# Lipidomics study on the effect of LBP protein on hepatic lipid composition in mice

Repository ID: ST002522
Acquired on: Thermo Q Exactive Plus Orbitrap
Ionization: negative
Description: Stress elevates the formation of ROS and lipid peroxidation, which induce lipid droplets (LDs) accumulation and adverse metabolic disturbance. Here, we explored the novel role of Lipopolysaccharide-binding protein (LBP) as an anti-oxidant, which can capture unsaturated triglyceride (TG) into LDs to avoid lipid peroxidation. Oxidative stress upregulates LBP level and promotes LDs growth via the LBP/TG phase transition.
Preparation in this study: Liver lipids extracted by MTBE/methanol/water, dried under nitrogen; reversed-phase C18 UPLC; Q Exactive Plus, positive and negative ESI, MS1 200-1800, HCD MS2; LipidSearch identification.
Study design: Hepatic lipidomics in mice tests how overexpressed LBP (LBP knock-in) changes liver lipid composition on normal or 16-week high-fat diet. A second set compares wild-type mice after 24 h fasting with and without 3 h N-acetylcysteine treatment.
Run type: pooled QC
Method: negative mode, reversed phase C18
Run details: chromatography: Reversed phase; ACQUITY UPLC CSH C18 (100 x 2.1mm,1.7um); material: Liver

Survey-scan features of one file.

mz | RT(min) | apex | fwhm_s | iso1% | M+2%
849.254 | 2.87 | 8.2e4 | 11 | - | -
463.172 | 2.87 | 8.1e4 | 10 | - | -
751.328 | 2.87 | 8.0e4 | 8 | - | -
696.303 | 2.87 | 7.9e4 | 7 | - | -
489.171 | 2.87 | 7.6e4 | 8 | - | -
620.320 | 2.89 | 5.2e5 | 11 | 34 | -
652.320 | 2.89 | 3.7e5 | 11 | 20 | -
277.215 | 2.89 | 1.7e5 | 15 | - | -
1221.675 | 2.89 | 1.7e5 | 7 | - | -
1289.662 | 2.89 | 1.5e5 | 8 | 62 | -
568.605 | 2.89 | 1.4e5 | 10 | - | -
846.262 | 2.89 | 8.3e4 | 10 | - | -
818.312 | 2.89 | 8.1e4 | 10 | - | -
766.303 | 2.91 | 9.8e5 | 12 | 37 | 12
772.320 | 2.91 | 8.8e5 | 12 | 35 | 10
558.330 | 2.91 | 7.1e5 | 13 | 42 | 39
1159.706 | 2.91 | 6.8e5 | 8 | 59 | 24
834.291 | 2.91 | 5.7e5 | 12 | 42 | 12
714.287 | 2.91 | 4.9e5 | 13 | 38 | -
1227.692 | 2.91 | 3.9e5 | 8 | 57 | 18
682.339 | 2.91 | 3.2e5 | 11 | 52 | 42
720.307 | 2.91 | 2.8e5 | 13 | 33 | -
782.275 | 2.91 | 2.7e5 | 14 | 35 | -
710.288 | 2.91 | 2.0e5 | 11 | - | -
694.304 | 2.91 | 1.9e5 | 14 | - | -
781.268 | 2.91 | 1.8e5 | 11 | - | -
650.266 | 2.91 | 1.6e5 | 11 | - | -
204.955 | 2.91 | 1.5e5 | 260 | - | -
1295.678 | 2.91 | 1.5e5 | 11 | 68 | -
755.291 | 2.91 | 1.2e5 | 11 | - | -
752.316 | 2.91 | 1.2e5 | 7 | - | -
798.241 | 2.91 | 1.2e5 | 7 | - | -
339.252 | 2.91 | 8.1e4 | 19 | - | -
585.353 | 2.94 | 4.7e5 | 11 | 35 | -
626.317 | 2.94 | 3.9e5 | 12 | 33 | 34
902.277 | 2.94 | 3.3e5 | 12 | 27 | -
736.270 | 2.94 | 3.2e5 | 11 | 31 | -
840.307 | 2.94 | 3.0e5 | 14 | 45 | -
850.261 | 2.94 | 2.3e5 | 12 | - | -
750.326 | 2.94 | 1.8e5 | 10 | - | -
668.283 | 2.94 | 1.8e5 | 13 | - | -
539.350 | 2.94 | 1.6e5 | 8 | - | -
788.292 | 2.94 | 1.5e5 | 11 | - | -
568.113 | 2.94 | 1.4e5 | 11 | - | -
804.257 | 2.94 | 1.2e5 | 12 | - | -
866.228 | 2.94 | 1.1e5 | 10 | - | -
457.314 | 2.94 | 1.1e5 | 11 | - | -
239.091 | 2.94 | 9.6e4 | 17 | - | -
221.023 | 2.96 | 1.7e5 | 40 | - | -
778.275 | 2.96 | 1.4e5 | 11 | - | -
507.293 | 2.96 | 1.3e5 | 7 | - | -
215.090 | 2.96 | 1.2e5 | 10 | - | -
652.379 | 2.96 | 1.2e5 | 15 | - | -
343.247 | 2.96 | 9.7e4 | 52 | - | -
473.160 | 2.98 | 6.6e5 | 7 | 24 | -
463.205 | 2.98 | 2.9e5 | 8 | - | -
539.186 | 2.98 | 2.8e5 | 11 | - | -
215.020 | 2.98 | 1.5e5 | 40 | - | -
662.361 | 2.98 | 1.4e5 | 7 | - | -
457.188 | 2.98 | 1.4e5 | 7 | - | -
233.101 | 2.98 | 1.4e5 | 11 | - | -
1071.655 | 3.01 | 4.7e5 | 10 | 48 | -
463.131 | 3.01 | 2.8e5 | 8 | - | -
513.187 | 3.01 | 2.7e5 | 11 | - | -
214.996 | 3.01 | 1.3e5 | 48 | - | -
666.395 | 3.03 | 3.1e5 | 22 | 53 | -
514.163 | 3.03 | 3.0e5 | 10 | 42 | -
455.099 | 3.03 | 9.4e4 | 6 | - | -
565.285 | 3.05 | 4.6e5 | 7 | - | -
538.265 | 3.05 | 3.8e5 | 14 | 32 | -
578.273 | 3.05 | 3.6e5 | 12 | - | -
570.202 | 3.05 | 2.4e5 | 12 | - | -
649.221 | 3.05 | 2.1e5 | 11 | - | -
228.797 | 3.05 | 1.9e5 | 29 | - | -
621.234 | 3.05 | 1.9e5 | 14 | - | -
563.170 | 3.05 | 1.3e5 | 7 | - | -
606.252 | 3.05 | 9.8e4 | 18 | - | -
269.174 | 3.05 | 9.0e4 | 30 | - | -
685.272 | 3.07 | 4.6e5 | 15 | - | -
564.268 | 3.07 | 4.2e5 | 12 | - | -
352.283 | 3.07 | 4.2e5 | 12 | - | -
600.257 | 3.07 | 4.0e5 | 11 | 42 | -
655.470 | 3.07 | 3.7e5 | 7 | 52 | -
1045.573 | 3.07 | 2.1e5 | 9 | - | -
1139.642 | 3.07 | 2.1e5 | 7 | 69 | -
690.224 | 3.07 | 2.0e5 | 12 | - | -
634.230 | 3.07 | 1.8e5 | 12 | - | -
620.258 | 3.07 | 1.6e5 | 10 | - | -
580.231 | 3.10 | 9.6e5 | 14 | 33 | -
293.174 | 3.10 | 8.3e5 | 26 | 22 | -
271.226 | 3.10 | 6.0e5 | 32 | 25 | -
386.271 | 3.10 | 5.3e5 | 8 | - | -
596.275 | 3.10 | 4.4e5 | 14 | 36 | -
626.236 | 3.10 | 4.2e5 | 12 | 25 | -
283.262 | 3.10 | 3.8e5 | 14 | - | -
822.421 | 3.10 | 3.4e5 | 12 | 39 | -
1119.576 | 3.10 | 2.6e5 | 11 | 69 | -
570.276 | 3.10 | 2.5e5 | 12 | - | -
471.330 | 3.10 | 2.4e5 | 20 | - | -
662.274 | 3.10 | 2.4e5 | 12 | - | -
1113.558 | 3.10 | 2.4e5 | 9 | - | -
622.238 | 3.10 | 2.0e5 | 11 | - | -
236.104 | 3.10 | 1.9e5 | 22 | - | -
646.257 | 3.10 | 1.9e5 | 12 | - | -
1181.547 | 3.10 | 1.8e5 | 7 | - | -
684.209 | 3.10 | 1.5e5 | 12 | - | -
227.127 | 3.10 | 1.3e5 | 30 | - | -
423.291 | 3.10 | 1.3e5 | 13 | - | -
204.028 | 3.10 | 1.2e5 | 31 | - | -
1051.591 | 3.12 | 5.2e5 | 11 | 54 | -
648.218 | 3.12 | 5.1e5 | 15 | - | -
716.205 | 3.12 | 4.7e5 | 14 | 19 | -
660.370 | 3.12 | 3.1e5 | 10 | - | -
700.240 | 3.12 | 2.8e5 | 15 | - | -
694.220 | 3.12 | 2.7e5 | 9 | - | -
463.285 | 3.12 | 2.4e5 | 11 | - | -
693.216 | 3.12 | 2.2e5 | 12 | - | -
524.275 | 3.12 | 2.0e5 | 11 | - | -
583.253 | 3.12 | 1.8e5 | 7 | - | -
243.158 | 3.12 | 1.8e5 | 25 | - | -
778.175 | 3.12 | 1.2e5 | 15 | - | -
377.083 | 3.12 | 1.1e5 | 19 | - | -
375.251 | 3.12 | 9.9e4 | 8 | - | -
377.270 | 3.14 | 3.4e5 | 22 | 31 | 39
625.229 | 3.14 | 3.4e5 | 12 | - | -
632.254 | 3.14 | 3.0e5 | 14 | - | -
820.241 | 3.14 | 2.7e5 | 13 | 38 | -
594.287 | 3.14 | 2.7e5 | 12 | - | -
301.540 | 3.14 | 2.6e5 | 21 | - | -
299.257 | 3.14 | 2.3e5 | 18 | - | -
208.063 | 3.14 | 2.1e5 | 12 | - | -
784.193 | 3.14 | 2.0e5 | 14 | - | -
761.203 | 3.14 | 1.8e5 | 15 | 78 | -
710.189 | 3.14 | 1.6e5 | 12 | - | -
675.211 | 3.14 | 1.6e5 | 14 | - | -
521.382 | 3.14 | 1.4e5 | 11 | - | -
316.255 | 3.14 | 1.3e5 | 64 | - | -
668.244 | 3.14 | 1.1e5 | 15 | - | -
746.238 | 3.16 | 7.9e5 | 15 | 29 | -
752.255 | 3.16 | 5.3e5 | 15 | 32 | -
814.225 | 3.16 | 4.7e5 | 13 | 40 | -
830.192 | 3.16 | 1.7e5 | 12 | - | -
335.889 | 3.16 | 1.6e5 | 69 | - | -
215.018 | 3.16 | 1.6e5 | 41 | - | -
888.228 | 3.16 | 1.2e5 | 8 | - | -
325.182 | 3.16 | 1.1e5 | 16 | - | -
443.298 | 3.16 | 1.1e5 | 27 | - | -
578.343 | 3.19 | 4.3e5 | 15 | 37 | -
574.309 | 3.19 | 2.7e5 | 9 | - | -
882.212 | 3.19 | 2.4e5 | 15 | - | -
768.226 | 3.19 | 1.4e5 | 12 | - | -
330.919 | 3.19 | 1.3e5 | 7 | - | -
392.315 | 3.19 | 1.2e5 | 7 | - | -
457.314 | 3.19 | 1.1e5 | 16 | - | -
950.199 | 3.19 | 1.1e5 | 9 | - | -
667.399 | 3.19 | 8.5e4 | 12 | - | -
666.533 | 3.21 | 2.1e5 | 11 | - | -
517.316 | 3.21 | 1.7e5 | 9 | - | -
403.262 | 3.21 | 1.6e5 | 18 | - | -
289.883 | 3.21 | 1.3e5 | 22 | - | -
549.164 | 3.21 | 1.3e5 | 16 | - | -
429.264 | 3.21 | 8.2e4 | 8 | - | -
667.529 | 3.23 | 7.4e5 | 9 | 42 | 8
412.286 | 3.23 | 3.1e5 | 12 | - | -
627.349 | 3.23 | 2.3e5 | 10 | 49 | -
722.457 | 3.23 | 1.2e5 | 11 | - | -
600.320 | 3.23 | 1.0e5 | 9 | - | -
445.236 | 3.23 | 9.2e4 | 11 | - | -
266.149 | 3.25 | 6.1e5 | 20 | - | -
693.544 | 3.25 | 3.3e5 | 11 | 42 | -
239.901 | 3.25 | 3.3e5 | 51 | - | -
336.856 | 3.25 | 3.1e5 | 5 | - | -
735.516 | 3.25 | 1.9e5 | 10 | 31 | -
719.560 | 3.25 | 1.5e5 | 9 | 49 | -
361.887 | 3.25 | 8.2e4 | 12 | - | -
448.164 | 3.25 | 7.5e4 | 11 | - | -
242.942 | 3.28 | 1.0e6 | 219 | - | -
320.884 | 3.28 | 5.0e5 | 55 | - | -
515.186 | 3.28 | 3.5e5 | 12 | 31 | -
490.162 | 3.28 | 2.6e5 | 10 | 33 | -
489.187 | 3.28 | 2.4e5 | 14 | - | -
707.394 | 3.28 | 2.3e5 | 8 | 42 | 43
258.914 | 3.28 | 2.0e5 | 34 | - | -
452.860 | 3.28 | 1.3e5 | 52 | - | -
585.135 | 3.28 | 1.2e5 | 10 | - | -
254.937 | 3.28 | 1.1e5 | 55 | - | -
653.122 | 3.28 | 1.1e5 | 10 | - | -
563.145 | 3.28 | 1.1e5 | 10 | - | -
214.998 | 3.28 | 1.0e5 | 114 | - | -
647.106 | 3.28 | 1.0e5 | 10 | - | -
379.919 | 3.28 | 9.8e4 | 26 | - | -
453.156 | 3.28 | 9.3e4 | 10 | - | -
400.845 | 3.28 | 7.7e4 | 27 | - | -
612.328 | 3.28 | 7.5e4 | 8 | - | -
541.331 | 3.30 | 6.4e5 | 5 | 16 | -
494.158 | 3.30 | 4.6e5 | 7 | 31 | -
326.901 | 3.30 | 4.2e5 | 33 | - | -
367.904 | 3.30 | 4.1e5 | 8 | - | -
500.204 | 3.30 | 3.7e5 | 9 | - | -
439.132 | 3.30 | 3.2e5 | 11 | - | -
